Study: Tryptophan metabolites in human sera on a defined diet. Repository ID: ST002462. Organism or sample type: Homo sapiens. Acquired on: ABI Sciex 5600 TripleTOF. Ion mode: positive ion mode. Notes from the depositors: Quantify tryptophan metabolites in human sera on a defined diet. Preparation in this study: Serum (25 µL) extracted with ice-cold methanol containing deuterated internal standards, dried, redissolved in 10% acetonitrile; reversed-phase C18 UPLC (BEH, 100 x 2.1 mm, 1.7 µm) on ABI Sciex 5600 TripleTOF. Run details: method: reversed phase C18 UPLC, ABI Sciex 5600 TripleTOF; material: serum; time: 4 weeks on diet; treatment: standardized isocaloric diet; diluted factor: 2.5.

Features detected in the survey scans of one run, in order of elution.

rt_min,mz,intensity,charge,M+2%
12.23,149.037,7.7e2,-,-
12.27,227.188,3.5e2,-,-
12.27,177.072,3.3e2,-,-
12.27,328.285,2.4e2,-,-
12.27,352.256,1.8e2,-,-
12.27,467.277,1.7e2,-,-
12.27,395.249,1.2e2,-,-
12.27,223.119,8.2e1,-,-
12.31,278.243,1.3e2,-,-
12.34,351.272,7.4e2,-,-
12.34,323.219,6.8e2,-,-
12.34,435.368,5.2e2,-,-
12.34,375.279,5.2e2,-,-
12.34,484.351,4.6e2,-,-
12.34,55.012,3.0e2,-,-
12.34,396.287,2.7e2,-,-
12.34,395.212,2.7e2,-,-
12.34,396.316,1.9e2,-,-
12.34,301.177,1.8e2,-,-
12.38,295.223,5.1e2,-,-
12.38,136.074,3.9e2,-,-
12.38,373.230,3.8e2,-,-
12.38,311.274,3.5e2,-,-
12.38,289.173,2.5e2,-,-
12.38,372.227,2.2e2,-,-
12.38,290.240,2.1e2,-,-
12.38,486.420,1.9e2,-,-
12.38,139.123,1.8e2,-,-
12.38,94.072,9.7e1,-,-
12.42,447.308,5.0e2,-,-
12.42,171.117,5.0e2,-,-
12.42,235.193,5.0e2,-,-
12.42,213.169,4.8e2,-,-
12.42,215.148,3.6e2,-,-
12.42,61.043,2.8e2,-,-
12.42,306.239,2.7e2,-,-
12.42,314.240,2.4e2,-,-
12.42,309.239,1.9e2,-,-
12.42,311.180,1.3e2,-,-
12.42,363.218,9.5e1,-,-
12.46,445.330,8.1e2,-,-
12.46,98.969,7.9e2,-,-
12.46,442.389,7.3e2,-,-
12.46,181.175,7.0e2,-,-
12.46,124.975,7.0e2,-,-
12.46,115.973,6.0e2,-,-
12.46,251.188,5.5e2,-,-
12.46,124.097,5.0e2,-,-
12.46,492.376,5.0e2,-,-
12.46,194.136,4.8e2,-,-
12.46,265.208,4.8e2,-,-
12.46,221.175,4.7e2,-,-
12.46,371.859,4.7e2,-,-
12.46,277.170,4.6e2,-,-
12.46,123.108,4.6e2,-,-
12.46,341.131,4.5e2,-,-
12.46,239.113,4.3e2,-,-
12.46,117.944,4.1e2,-,-
12.46,497.396,3.9e2,-,-
12.46,241.132,3.8e2,-,-
12.46,297.238,3.6e2,-,-
12.46,400.313,3.5e2,-,-
12.46,351.220,3.3e2,-,-
12.46,99.976,3.1e2,-,-
12.46,165.106,3.1e2,-,-
12.46,130.061,3.0e2,-,-
12.46,199.188,2.9e2,-,-
12.46,398.888,2.8e2,-,-
12.46,235.155,2.7e2,-,-
12.46,117.970,2.6e2,-,-
12.46,307.223,2.6e2,-,-
12.46,335.222,2.5e2,-,-
12.46,153.105,2.1e2,-,-
12.46,183.157,2.1e2,-,-
12.46,143.972,2.1e2,-,-
12.46,97.961,1.7e2,-,-
12.46,90.514,1.7e2,-,-
12.46,123.090,1.5e2,-,-
12.46,207.157,1.5e2,-,-
12.46,141.970,1.2e2,-,-
12.50,225.209,6.1e2,-,-
12.50,207.195,5.0e2,-,-
12.50,80.055,4.5e2,-,-
12.50,53.016,3.8e2,-,-
12.50,385.380,3.4e2,-,-
12.50,189.182,2.4e2,-,-
12.50,69.998,2.4e2,-,-
12.50,52.021,1.5e2,-,-
12.57,491.341,8.3e2,-,-
12.57,219.197,7.7e2,-,-
12.57,223.192,4.5e2,-,-
12.57,217.128,4.3e2,-,-
12.57,267.224,3.1e2,-,-
12.57,135.129,2.7e2,-,-
12.57,123.128,1.4e2,-,-
12.61,126.971,7.6e2,-,-
12.61,266.240,6.6e2,-,-
12.61,368.281,6.0e2,-,-
12.61,350.331,5.5e2,-,-
12.61,108.090,5.4e2,-,-
12.61,437.264,5.2e2,-,-
12.61,200.184,4.9e2,-,-
12.61,367.257,4.7e2,-,-
12.61,147.128,4.1e2,-,-
12.61,205.106,4.0e2,-,-
12.61,179.125,3.8e2,-,-
12.61,188.075,3.2e2,-,-
12.61,269.275,2.6e2,-,-
12.61,95.093,2.2e2,-,-
12.61,385.878,1.8e2,-,-
12.61,219.158,1.5e2,-,-
12.65,209.175,5.0e2,-,-
12.65,331.224,3.2e2,-,-
12.65,448.314,2.1e2,-,-
12.65,69.049,2.0e2,-,-
12.65,84.003,1.7e2,-,-
12.65,291.227,1.5e2,-,-
12.65,53.847,1.1e2,-,-
12.69,333.203,7.1e2,-,-
12.69,249.211,6.8e2,-,-
12.69,319.223,6.6e2,-,-
12.69,213.133,4.6e2,-,-
12.69,293.206,4.1e2,-,-
12.69,253.169,3.9e2,-,-
12.69,337.203,3.7e2,-,-
12.69,173.095,3.6e2,-,-
12.69,275.192,3.2e2,-,-
12.69,217.218,3.0e2,-,-
12.69,263.191,2.6e2,-,-
12.69,193.141,2.5e2,-,-
12.69,221.139,2.4e2,-,-
12.69,337.236,2.0e2,-,-
12.69,345.184,1.7e2,-,-
12.69,222.170,1.6e2,-,-
12.69,451.340,1.5e2,-,-
12.73,469.340,7.8e2,-,-
12.73,328.285,6.7e2,-,-
12.73,352.283,6.5e2,-,-
12.73,265.169,6.2e2,-,-
12.73,447.357,3.4e2,-,-
12.77,243.185,7.7e2,-,-
12.77,271.219,6.2e2,-,-
12.77,383.338,2.5e2,-,-
12.77,70.996,9.8e1,-,-
12.80,478.349,8.1e2,-,-
12.80,181.141,6.1e2,-,-
12.80,352.255,4.5e2,-,-
12.80,358.344,3.9e2,-,-
12.80,307.186,1.6e2,-,-
12.80,421.308,1.2e2,-,-
12.80,372.403,1.1e2,-,-
12.84,483.410,3.4e2,-,-
12.84,323.184,2.4e2,-,-
12.84,494.380,1.9e2,-,-
12.84,170.134,1.2e2,-,-
12.88,344.284,8.1e2,-,-
12.88,489.373,8.0e2,-,-
12.88,287.231,6.6e2,-,-
12.88,279.262,5.4e2,-,-
12.88,439.378,5.0e2,-,-
12.88,462.333,3.4e2,-,-
12.88,440.318,3.0e2,-,-
12.88,374.272,2.5e2,-,-
12.88,126.972,1.9e2,-,-
12.88,409.267,1.6e2,-,-
12.88,267.150,1.5e2,-,-
12.88,381.313,1.3e2,-,-
12.88,171.158,1.3e2,-,-
12.92,495.314,4.3e2,-,-
12.92,456.404,3.6e2,-,-
12.92,349.322,3.6e2,-,-
12.92,215.201,3.4e2,-,-
12.92,396.286,3.4e2,-,-
12.92,161.147,3.1e2,-,-
12.92,455.316,3.1e2,-,-
12.92,197.173,2.3e2,-,-
12.92,149.146,2.0e2,-,-
12.92,353.271,1.6e2,-,-
12.92,179.160,1.5e2,-,-
12.92,355.148,1.3e2,-,-
12.92,147.130,1.1e2,-,-
12.92,164.160,9.9e1,-,-
12.96,366.266,8.0e2,-,-
12.96,276.261,6.7e2,-,-
12.96,391.378,6.1e2,-,-
12.96,419.362,5.1e2,-,-
12.96,476.358,4.9e2,-,-
12.96,312.358,2.9e2,-,-
12.96,412.318,2.6e2,-,-
12.96,404.834,1.7e2,-,-
12.96,272.251,1.5e2,-,-
12.96,363.333,1.4e2,-,-
13.00,214.202,8.0e2,-,-
13.00,239.187,7.3e2,-,-
13.00,295.219,3.2e2,-,-
13.00,359.366,2.8e2,-,-
13.00,191.198,2.0e2,-,-
13.00,241.129,8.9e1,-,-
13.03,171.117,8.2e2,-,-
13.03,195.157,6.9e2,-,-
